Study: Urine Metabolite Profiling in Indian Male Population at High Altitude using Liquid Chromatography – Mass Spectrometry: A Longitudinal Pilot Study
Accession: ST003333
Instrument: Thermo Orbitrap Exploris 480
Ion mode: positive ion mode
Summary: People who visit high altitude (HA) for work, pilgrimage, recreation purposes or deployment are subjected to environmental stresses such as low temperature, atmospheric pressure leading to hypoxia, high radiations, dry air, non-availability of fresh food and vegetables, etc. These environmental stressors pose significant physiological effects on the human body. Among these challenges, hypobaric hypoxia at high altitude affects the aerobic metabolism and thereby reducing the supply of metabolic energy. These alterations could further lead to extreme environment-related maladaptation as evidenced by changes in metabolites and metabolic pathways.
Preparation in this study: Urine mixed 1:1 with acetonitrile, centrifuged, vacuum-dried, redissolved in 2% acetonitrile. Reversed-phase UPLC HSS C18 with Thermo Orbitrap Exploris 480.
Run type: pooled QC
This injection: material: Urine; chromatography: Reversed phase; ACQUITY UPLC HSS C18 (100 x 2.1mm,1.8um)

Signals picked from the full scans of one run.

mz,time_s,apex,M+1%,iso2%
195.0654,335,4.6e6,-,-
294.1453,335,4.6e6,-,-
249.1158,335,4.1e6,-,-
335.1706,335,3.2e6,-,-
371.0979,335,2.8e6,-,-
448.1457,335,2.7e6,-,-
225.1488,335,2.6e6,-,-
335.1639,335,2.5e6,-,-
416.2133,335,2.0e7,18,-
116.0707,335,1.8e7,-,-
347.1242,335,1.5e7,28,-
209.1174,335,9.0e6,-,-
247.1114,335,5.4e6,-,-
394.1714,335,4.7e6,-,-
328.1970,335,3.5e6,-,-
341.2439,335,3.4e6,-,-
333.1482,335,3.1e6,-,-
554.2238,335,2.8e6,-,-
297.0882,335,2.7e6,-,-
431.2216,335,2.4e6,-,-
344.1708,336,1.4e7,20,-
420.1507,336,1.2e7,-,-
462.2341,336,1.0e7,20,-
420.1871,336,9.6e6,20,-
427.1969,336,8.6e6,-,-
241.1074,336,6.6e6,-,-
233.1539,336,6.6e6,-,-
181.0861,336,5.5e6,-,-
358.1501,336,5.3e6,-,-
390.1764,336,5.1e6,-,-
300.1809,336,4.8e6,-,-
316.1217,336,4.6e6,18,-
276.1444,336,4.3e6,-,-
401.1560,336,4.0e6,31,-
195.1018,336,3.9e6,-,-
325.1398,336,3.7e6,-,-
565.2005,336,3.3e6,-,-
433.1823,336,3.1e6,-,-
417.1510,336,3.1e6,-,-
409.1864,336,2.4e6,-,-
341.1712,337,2.3e7,15,-
145.0286,337,9.1e6,-,-
147.0806,337,6.2e6,-,-
186.0551,337,5.7e6,-,-
222.1127,337,5.2e6,-,-
403.1605,337,3.3e6,-,-
447.1615,337,3.1e6,-,-
305.1598,337,2.7e6,-,-
390.1401,338,2.2e7,17,-
318.1373,338,1.5e7,16,-
416.1557,338,1.4e7,18,-
404.1558,338,1.3e7,16,-
459.1616,338,9.1e6,-,-
259.1002,338,6.8e6,-,-
433.1459,338,6.1e6,-,-
327.2282,338,4.2e6,-,-
231.1131,338,4.1e6,-,-
245.0957,338,3.3e6,-,-
471.2932,338,2.7e6,-,-
432.2810,339,2.2e7,19,-
403.1969,339,1.0e7,17,-
322.1323,339,9.2e6,14,-
433.2663,339,8.3e6,-,-
407.2216,339,6.9e6,-,-
346.1976,339,6.4e6,-,-
197.0810,339,5.4e6,-,-
179.0705,339,3.6e6,-,-
245.1498,340,2.1e7,-,-
317.1710,340,2.0e7,16,-
301.0856,340,1.5e7,14,-
194.1905,340,7.4e6,-,-
342.1915,340,5.7e6,-,-
329.1711,340,5.3e6,-,-
372.2021,340,3.6e6,-,-
474.1976,340,3.2e6,-,-
350.0874,341,8.6e6,15,-
251.1393,341,8.3e6,-,-
344.2071,341,8.2e6,16,-
203.1280,341,7.7e6,-,-
401.1424,341,7.1e6,-,-
267.1343,341,6.2e6,-,-
174.1126,341,6.0e6,-,-
128.1071,341,5.6e6,-,-
323.1096,341,5.6e6,-,-
217.1225,341,3.8e6,-,-
439.1927,341,3.1e6,-,-
295.1656,341,3.0e6,-,-
156.1020,341,2.7e6,-,-
292.1581,342,2.1e7,12,-
379.1604,342,1.3e7,19,-
343.1391,342,9.9e6,20,-
211.1331,342,8.6e6,12,-
387.1655,342,7.4e6,23,-
327.1554,342,6.1e6,-,-
297.1448,342,5.4e6,-,-
237.1236,342,4.8e6,-,-
319.1267,342,3.5e6,-,-
175.1231,342,2.8e6,-,-
217.1073,342,2.5e6,-,-
330.1186,343,9.7e6,18,-
308.1530,343,9.0e6,-,-
284.1495,343,4.0e6,-,-
219.1129,343,2.9e6,-,-
288.1808,343,2.7e6,-,-
471.2343,343,2.6e6,-,-
366.2028,343,2.5e6,-,-
225.1124,344,1.6e7,-,-
446.2602,344,1.6e7,19,-
261.1335,344,1.4e7,-,-
130.0654,344,9.4e6,-,-
283.1154,344,9.1e6,-,-
326.1114,344,7.3e6,-,-
186.1126,344,6.7e6,-,-
168.1020,344,6.4e6,-,-
607.2520,344,5.3e6,-,-
287.1030,344,4.9e6,-,-
245.1387,344,4.7e6,-,-
417.1886,344,4.4e6,-,-
162.0551,344,4.3e6,-,-
305.1266,344,4.3e6,-,-
154.0864,344,4.1e6,-,-
158.0601,344,4.0e6,-,-
286.1189,344,3.8e6,-,-
463.2290,344,2.4e6,-,-
465.2083,345,5.8e6,23,-
369.0820,345,4.9e6,-,-
478.2077,345,4.8e6,-,-
405.1762,345,4.5e6,-,-
195.1130,345,4.1e6,-,-
531.2554,345,4.1e6,33,-
290.1060,345,3.6e6,-,-
263.0951,345,3.2e6,-,-
259.1001,345,3.2e6,-,-
427.1582,345,2.7e6,-,-
356.1708,345,2.5e6,-,-
340.1031,346,7.3e6,-,-
386.1451,346,5.9e6,-,-
434.1663,346,5.5e6,-,-
248.1859,346,5.5e6,-,-
560.1801,346,5.5e6,26,-
232.1182,346,5.1e6,-,-
369.1185,346,4.4e6,-,-
479.1877,346,3.8e6,30,-
376.1794,346,3.6e6,37,-
261.1447,346,3.3e6,-,-
193.0861,346,3.0e6,-,-
419.1554,346,2.5e6,-,-
407.2215,347,1.2e7,23,-
436.1819,347,1.2e7,21,-
418.1350,347,1.1e7,-,-
574.1594,347,8.0e6,-,-
304.1216,347,7.2e6,-,-
324.1081,347,6.2e6,-,-
466.2298,347,6.1e6,30,-
223.0968,347,6.1e6,-,-
126.0914,347,3.5e6,-,-
461.1408,347,3.5e6,-,-
332.1166,347,2.8e6,-,-
276.1445,347,2.7e6,-,-
187.0966,347,2.4e6,-,-
433.1822,348,8.6e6,16,-
258.1702,348,8.1e6,-,-
303.1549,348,3.7e6,-,-
352.1607,348,3.4e6,-,-
281.0997,348,2.7e6,-,-
264.0903,348,2.6e6,-,-
228.1232,349,1.7e7,10,-
129.0660,349,1.4e7,-,-
302.1502,349,1.0e7,-,-
296.1495,349,9.8e6,15,-
350.0874,349,8.6e6,-,-
147.0765,349,8.0e6,-,-
227.1392,349,8.0e6,-,-
230.1501,349,4.6e6,-,-
255.1342,349,4.0e6,-,-
439.2194,349,4.0e6,-,-
434.2026,349,3.2e6,-,-
262.1475,349,2.6e6,-,-
420.2234,349,2.5e6,-,-
403.1605,349,2.5e6,-,-
318.1550,349,2.3e6,-,-
267.1317,350,1.5e7,-,-
460.2394,350,1.1e7,19,-
390.1764,350,4.9e6,27,-
404.1557,350,4.2e6,-,-
412.2335,350,2.6e6,-,-
200.1283,350,2.5e6,-,-
388.1608,351,1.3e7,-,-
197.1174,351,9.8e6,11,-
464.2496,351,7.0e6,25,-
380.1919,351,5.7e6,23,-
431.1666,351,4.6e6,-,-
334.1323,351,4.1e6,-,-
217.1588,351,3.6e6,-,-
264.1268,351,3.4e6,-,-
314.1424,351,3.2e6,-,-
360.1922,351,3.0e6,-,-
380.1821,351,2.9e6,-,-
389.2174,351,2.4e6,-,-
318.2278,352,1.4e7,14,-
